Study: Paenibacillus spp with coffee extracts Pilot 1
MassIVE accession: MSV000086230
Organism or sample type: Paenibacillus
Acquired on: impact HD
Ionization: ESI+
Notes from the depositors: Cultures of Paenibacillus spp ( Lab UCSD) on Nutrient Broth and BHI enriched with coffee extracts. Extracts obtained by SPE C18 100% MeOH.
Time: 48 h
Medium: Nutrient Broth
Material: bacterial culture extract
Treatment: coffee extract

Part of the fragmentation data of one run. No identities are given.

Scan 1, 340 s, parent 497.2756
195.0667	49
385.1472	39
441.2091	437
442.2129	170
497.2740	999

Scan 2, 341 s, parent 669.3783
138.0422	42
195.0686	999
196.0703	74
197.1096	30
251.0339	23
307.0977	68
363.1637	132
364.1685	41
419.2304	43
519.2597	198
520.2643	67
521.2623	27

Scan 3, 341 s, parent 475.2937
104.9652	35
147.0927	23
251.0322	999
252.0350	152
269.0439	41
307.0980	726
308.1007	164
325.1093	23
363.1624	484
364.1668	144
419.2283	29

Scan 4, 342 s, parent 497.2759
104.9651	40
136.0553	27
195.0695	39
385.1453	56
441.2091	394
442.2132	104
497.2748	999

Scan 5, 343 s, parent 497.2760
64.9441	48
104.9638	72
123.0144	36
128.9298	47
163.0195	44
188.9496	35
195.0669	41
385.1441	44
441.2127	470
442.2123	169
497.2759	999

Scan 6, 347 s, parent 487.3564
104.9633	76
120.0533	38
184.8675	47
485.1098	124
487.3571	999

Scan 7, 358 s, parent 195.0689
69.0112	26
83.0289	90
109.0124	67
110.0435	281
111.0275	24
123.0164	150
138.0420	999
139.0446	51
195.0690	237

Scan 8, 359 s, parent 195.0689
69.0107	24
83.0283	81
98.0302	29
109.0128	23
110.0438	303
123.0171	194
138.0419	999
139.0447	35
154.0515	30
195.0683	228

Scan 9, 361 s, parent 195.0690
69.0111	28
83.0288	58
109.0118	55
110.0433	296
123.0170	169
138.0419	999
139.0454	43
195.0680	234

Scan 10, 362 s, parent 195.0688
83.0289	69
98.0298	25
109.0122	39
110.0437	267
123.0169	191
138.0417	999
139.0445	40
195.0689	209

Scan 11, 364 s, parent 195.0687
69.0110	26
83.0289	99
109.0113	39
110.0439	300
123.0166	174
138.0417	999
139.0446	49
154.0497	28
195.0682	227

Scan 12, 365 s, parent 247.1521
83.0309	80
98.0300	55
107.0316	52
120.0561	148
124.0611	999
148.0639	270
154.0512	120

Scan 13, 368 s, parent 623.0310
269.9210	60
289.9322	79
331.9445	118
351.9523	99
353.9476	77
393.9648	236
395.9611	67
413.9709	143
415.9667	143
455.9838	202
457.9791	68
475.9894	212
477.9856	428
478.9858	55
540.0038	999
541.0070	102
558.0143	342
623.0315	778

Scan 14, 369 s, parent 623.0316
269.9235	61
287.9362	53
289.9303	68
331.9457	131
333.9396	50
351.9500	97
373.9552	64
393.9631	246
413.9700	158
415.9657	129
455.9822	215
457.9781	58
475.9878	257
477.9849	414
540.0041	999
541.0066	92
558.0162	354
623.0322	740

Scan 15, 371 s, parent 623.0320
125.9656	59
269.9236	56
287.9369	65
289.9332	90
331.9436	117
351.9520	90
373.9563	60
393.9638	254
413.9708	176
415.9656	142
455.9821	197
457.9765	65
475.9890	203
477.9852	368
540.0039	999
541.0072	93
558.0159	323
623.0308	798

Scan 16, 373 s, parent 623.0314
269.9227	56
287.9367	54
289.9320	70
291.9263	52
331.9430	137
351.9505	111
353.9458	51
393.9633	261
413.9702	152
415.9657	114
455.9828	213
457.9760	52
475.9881	262
477.9839	418
540.0034	999
541.0063	107
558.0147	346
623.0317	766

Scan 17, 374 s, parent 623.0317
269.9230	65
287.9365	56
289.9306	81
311.9371	47
331.9430	134
351.9499	86
373.9557	50
393.9629	264
413.9721	141
415.9645	149
455.9828	257
457.9759	48
475.9897	269
477.9849	358
540.0036	999
541.0074	94
558.0148	339
623.0309	764

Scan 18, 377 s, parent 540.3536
104.9647	33
184.8704	28
186.9776	38
195.0711	24
228.9698	51
256.2486	58
266.8785	42
268.9843	26
282.2812	37
284.2880	30
302.8484	22
311.2804	55
496.3294	32
497.2794	76
498.2816	30
538.5108	23
540.3527	999

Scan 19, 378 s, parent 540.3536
104.9639	44
172.9583	34
184.8696	101
186.9760	46
195.0673	31
228.9672	51
240.9494	67
254.9735	30
256.2504	69
282.2687	71
283.2709	30
284.2804	41
299.2896	31
311.2871	39
312.2904	33
496.8360	31
497.2731	105
540.3531	999

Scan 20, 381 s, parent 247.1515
107.0315	101
124.0609	999
125.0628	117
148.0637	297
154.0504	36
165.0925	39

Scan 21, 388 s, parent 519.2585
80.9168	45
104.9641	54
123.0906	51
128.9292	34
172.9602	54
184.8682	124
242.8334	50
252.8619	34
444.3781	40
446.3856	31
479.2754	30
517.3782	37
517.4754	48
519.2580	999

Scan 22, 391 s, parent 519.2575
64.9442	28
128.9285	26
184.8699	132
195.0691	42
214.9483	41
228.9659	32
444.3723	32
517.3545	27
517.4216	28
517.4653	39
519.2571	999

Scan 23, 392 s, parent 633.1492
184.8648	48
195.0702	73
214.9477	97
228.9709	100
266.8767	59
329.2336	100
358.0706	41
631.4944	70
633.1497	999

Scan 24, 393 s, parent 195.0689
83.0295	85
109.0113	48
110.0438	210
111.0274	28
123.0168	187
138.0419	999
139.0451	41
195.0688	276

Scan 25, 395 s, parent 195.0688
69.0104	21
83.0284	82
109.0112	52
110.0438	309
123.0165	117
138.0419	999
139.0451	55
195.0686	242

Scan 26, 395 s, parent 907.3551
515.1922	9
907.3545	999

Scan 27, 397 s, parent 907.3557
515.1951	12
907.3549	999

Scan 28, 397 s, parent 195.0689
69.0111	31
83.0289	39
109.0119	41
110.0436	228
123.0166	158
138.0418	999
195.0676	228

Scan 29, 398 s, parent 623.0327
269.9240	40
289.9305	46
331.9429	115
351.9499	68
393.9625	174
413.9697	95
415.9648	106
455.9822	157
457.9760	63
475.9889	159
477.9850	263
540.0034	733
541.0077	73
558.0145	240
620.4108	999
620.9113	717
621.4118	275
623.0317	544

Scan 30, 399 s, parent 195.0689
69.0128	28
83.0295	83
109.0121	29
110.0434	239
123.0167	169
138.0419	999
139.0450	48
195.0683	224

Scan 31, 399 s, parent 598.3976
89.0280	5
104.9663	9
133.0634	7
144.0528	11
177.0925	5
184.8681	5
195.0732	5
214.9509	17
221.1216	7
228.9650	26
519.2605	47
520.2614	15
554.3666	10
554.8732	10
596.6027	6
598.3960	999

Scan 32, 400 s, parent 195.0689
69.0111	31
83.0290	74
109.0117	43
110.0440	260
111.0273	30
123.0168	169
138.0420	999
139.0438	43
195.0688	297

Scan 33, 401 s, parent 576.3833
123.0902	8
133.0605	8
144.0522	10
166.0659	8
177.0915	8
186.9751	7
195.0653	11
228.9662	9
254.9683	7
413.2596	6
500.4420	9
519.2661	6
532.3516	17
533.3647	7
573.4254	7
573.5236	12
574.5270	6
576.3828	999

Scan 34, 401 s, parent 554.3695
89.0296	7
104.9640	9
133.0602	9
172.9597	14
184.8687	15
186.9760	8
195.0670	15
254.9673	9
266.8768	8
346.7906	5
413.2726	6
510.3479	7
551.3453	7
551.6258	21
552.6417	6
554.3690	999

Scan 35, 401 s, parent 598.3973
104.9633	7
166.0663	7
177.0903	11
184.8686	14
186.9751	9
188.0844	15
214.9506	30
228.9692	41
519.2586	58
520.2589	13
532.3516	28
532.8574	11
554.3716	42
554.8691	36
555.3738	13
595.3510	7
595.3805	11
598.3969	999

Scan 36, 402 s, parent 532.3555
90.9489	8
104.9631	6
123.0899	7
133.0603	7
166.0675	7
172.9583	7
176.0483	11
184.8678	21
186.9777	8
200.9337	7
228.9664	11
240.9467	7
252.8637	8
334.8707	7
458.3947	18
495.2955	52
529.4142	10
532.3547	999

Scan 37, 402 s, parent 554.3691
104.9638	9
133.0600	7
172.9606	7
176.0459	11
184.8696	9
186.9767	10
195.0668	10
214.9505	9
228.9646	10
254.9673	8
413.2635	6
510.3458	10
510.8398	7
550.6310	6
551.3093	8
551.6305	35
552.6248	9
554.3697	999

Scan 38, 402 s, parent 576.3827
104.9640	16
123.0919	8
133.0617	10
138.0441	7
144.0545	8
214.9481	14
228.9602	9
329.2314	9
413.2585	12
495.2998	19
510.8456	10
519.2695	13
532.3531	27
532.8616	19
573.4251	9
573.5283	11
574.5302	9
576.3824	999

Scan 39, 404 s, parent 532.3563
89.0288	8
104.9651	9
133.0595	9
172.9597	8
177.0915	8
184.8688	13
228.9674	9
329.2326	7
377.1780	7
458.3914	17
481.2443	7
488.3236	7
488.8260	8
495.2969	146
496.3010	19
529.2612	8
529.4067	11
532.3548	999

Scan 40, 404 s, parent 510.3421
142.9118	12
184.8684	34
186.9748	17
214.9492	12
237.0879	13
256.2511	31
257.2541	10
278.1284	9
283.2502	16
507.2953	9
507.3716	10
510.3413	999

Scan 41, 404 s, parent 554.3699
90.9488	11
172.9613	14
184.8689	16
186.9744	16
195.0685	29
200.9311	12
214.9498	13
228.9683	15
254.9652	13
488.3169	16
495.2947	15
510.3387	27
510.8423	31
550.6283	13
551.3456	13
551.6269	55
552.6298	15
554.3692	999

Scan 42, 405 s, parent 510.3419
90.9474	13
104.9636	39
128.9266	15
137.0325	12
172.9599	18
184.8696	32
186.9757	16
195.0699	30
228.9661	17
240.9534	15
256.2483	23
283.2515	22
507.3248	16
508.3232	12
510.3414	999

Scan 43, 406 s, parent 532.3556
104.9632	28
123.0888	31
172.9592	26
184.8680	81
186.9749	34
244.9385	26
254.9730	45
266.8755	29
346.7814	20
361.1806	27
363.1626	25
458.3951	27
488.3398	22
495.2962	318
496.3001	56
525.2869	21
529.4238	28
532.3559	999

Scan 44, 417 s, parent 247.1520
83.0282	46
107.0334	104
124.0613	999
125.0646	107
148.0639	354
165.0933	88
184.8721	40

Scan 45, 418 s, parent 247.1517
107.0330	34
124.0609	999
125.0621	34
148.0642	341
149.0699	31
154.0578	35
165.0919	119
184.8722	30

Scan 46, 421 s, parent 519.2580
104.9627	50
128.9266	22
172.9595	39
181.0656	19
184.8696	147
186.9769	21
242.8330	17
251.1207	18
254.9682	28
446.3914	21
517.4681	26
519.2581	999

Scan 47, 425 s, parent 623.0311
184.8687	112
186.9759	92
287.9379	68
289.9327	141
331.9445	233
351.9507	119
393.9649	251
395.9558	69
413.9723	150
415.9641	164
455.9826	258
457.9764	80
475.9890	305
477.9841	473
540.0040	999
541.0054	110
558.0118	398
623.0306	951

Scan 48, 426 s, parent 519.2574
104.9636	49
137.0330	16
172.9590	18
175.0116	18
176.0452	24
184.8689	135
200.9343	22
444.3829	18
446.3974	21
517.3721	20
517.4582	27
519.2581	999

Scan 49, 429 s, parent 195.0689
69.0099	24
83.0294	75
109.0115	29
110.0435	284
123.0163	176
138.0418	999
139.0438	60
195.0696	216

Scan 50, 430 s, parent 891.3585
175.0134	14
200.9341	12
240.9513	12
254.9708	16
415.1336	59
416.1325	12
499.1972	11
891.3613	999

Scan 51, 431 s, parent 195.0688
69.0110	24
83.0287	80
109.0112	35
110.0436	303
111.0288	24
123.0164	160
138.0417	999
139.0444	52
195.0687	254

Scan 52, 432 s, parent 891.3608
64.9452	39
172.9622	62
200.9319	51
214.9525	61
228.9644	40
268.9877	34
415.1370	85
435.2833	38
519.2615	53
554.3587	35
587.5546	40
740.4710	36
891.3618	999

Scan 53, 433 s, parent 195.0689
83.0290	59
109.0141	49
110.0437	202
123.0160	123
138.0416	999
139.0454	42
195.0696	198

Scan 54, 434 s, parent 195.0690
83.0291	67
109.0135	46
110.0437	220
123.0167	184
138.0419	999
139.0446	44
195.0693	225

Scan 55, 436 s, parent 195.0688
83.0304	40
98.0299	21
110.0432	205
123.0168	149
138.0421	999
195.0680	202

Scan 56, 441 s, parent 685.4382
104.9636	7
172.9571	7
184.8706	8
186.9751	6
214.9502	11
228.9672	7
519.2589	17
683.4277	8
685.4361	999

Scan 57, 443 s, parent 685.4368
104.9639	6
158.9448	6
172.9603	5
176.0451	11
184.8682	9
214.9508	8
226.9371	7
228.9663	7
519.2622	15
683.5156	5
685.4369	999

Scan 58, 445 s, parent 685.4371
104.9653	8
172.9593	10
214.9543	6
240.9510	7
519.2607	17
520.2612	7
685.4364	999

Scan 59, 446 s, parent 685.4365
104.9615	8
172.9574	10
176.0454	7
214.9507	8
228.9701	13
355.0587	5
519.2592	17
685.4365	999

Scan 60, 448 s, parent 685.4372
104.9647	8
172.9599	11
184.8681	7
186.9767	6
214.9496	11
228.9666	9
240.9555	5
519.2561	8
520.2608	6
683.4296	7
683.5632	6
685.4366	999

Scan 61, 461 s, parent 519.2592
90.9481	23
104.9636	101
123.0178	29
123.0923	41
134.9790	24
162.9766	19
172.9574	81
176.0442	25
176.9906	21
184.8692	72
186.9768	43
240.9544	28
378.3369	18
385.1705	19
444.3786	45
517.3648	47
517.4613	52
519.2573	999

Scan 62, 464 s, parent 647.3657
64.9432	8
104.9642	35
172.9603	16
175.0144	9
176.0435	10
186.9747	21
214.9493	15
228.9663	11
240.9533	17
251.1143	11
254.9718	19
645.3396	8
645.4871	9
647.3646	999

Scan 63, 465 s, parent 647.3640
64.9428	8
104.9637	30
128.9292	8
132.9645	9
134.9774	7
148.8990	11
172.9581	21
176.0464	8
186.9752	13
214.9527	15
240.9503	11
254.9676	15
268.9862	7
581.4926	8
608.4246	21
645.4355	8
645.4985	13
647.3646	999

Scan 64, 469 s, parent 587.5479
90.9474	17
104.9632	51
172.9588	45
175.0102	10
176.0428	18
186.9754	19
474.3158	12
514.4537	11
519.2573	290
520.2595	100
521.2617	14
585.4566	15
585.5280	29
587.5471	999

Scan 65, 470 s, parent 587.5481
90.9464	15
104.9616	22
123.0900	29
166.9876	17
172.9616	24
175.0156	16
176.0501	17
184.8686	24
186.9738	30
240.9541	14
371.1618	16
474.3121	15
519.2589	301
520.2594	86
521.2584	27
585.4526	42
585.5143	17
587.5484	999

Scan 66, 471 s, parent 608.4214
104.9655	47
134.9748	17
156.9652	18
162.9766	26
172.9594	66
176.0461	61
176.9901	18
184.8680	16
186.9750	97
209.9263	16
214.9532	33
228.9691	38
240.9522	40
254.9690	41
605.4236	30
605.5254	21
608.4202	999

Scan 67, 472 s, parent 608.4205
64.9419	12
90.9457	11
104.9640	35
160.9953	14
172.9585	48
176.0457	27
181.9319	13
184.8692	12
186.9779	42
214.9501	12
226.9377	11
228.9660	19
240.9506	35
254.9693	28
323.1481	17
605.3203	15
605.4303	23
608.4188	999

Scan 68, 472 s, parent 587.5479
90.9471	16
104.9640	52
123.0142	15
123.0906	14
134.9792	15
158.9437	17
172.9577	69
176.0464	18
186.9740	37
268.9842	13
279.1039	13
474.3071	23
519.2571	311
520.2628	117
521.2609	35
585.4517	34
585.5239	19
587.5475	999

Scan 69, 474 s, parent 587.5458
104.9632	47
128.9279	17
158.9417	26
172.9584	34
175.0130	26
186.9748	59
189.0329	15
254.9670	24
437.1840	15
474.3135	18
514.4575	17
519.2556	395
520.2625	155
521.2626	22
530.3738	20
585.4459	57
585.5331	29
587.5463	999

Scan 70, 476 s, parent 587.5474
90.9458	19
104.9637	56
158.9400	17
162.9741	11
172.9551	16
176.0427	15
186.9768	45
200.9392	16
240.9528	15
371.1546	16
514.4578	14
519.2587	344
520.2612	110
537.2737	11
585.4433	84
585.5327	36
587.5468	999

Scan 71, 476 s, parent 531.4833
64.9457	26
90.9460	50
104.9646	69
123.0929	62
158.9436	43
172.9569	38
175.0145	37
176.0462	102
184.8685	38
228.9651	43
301.2063	28
383.2038	24
392.3405	26
458.4009	58
459.3990	28
460.4097	25
529.3674	25
531.4839	999

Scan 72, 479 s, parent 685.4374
254.9681	5
519.2566	10
685.4374	999

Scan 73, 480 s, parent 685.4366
172.9603	6
176.0446	5
240.9532	6
519.2604	5
685.4365	999

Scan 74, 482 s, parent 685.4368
172.9593	6
268.9867	5
519.2552	11
520.2600	5
683.4319	6
685.4359	999
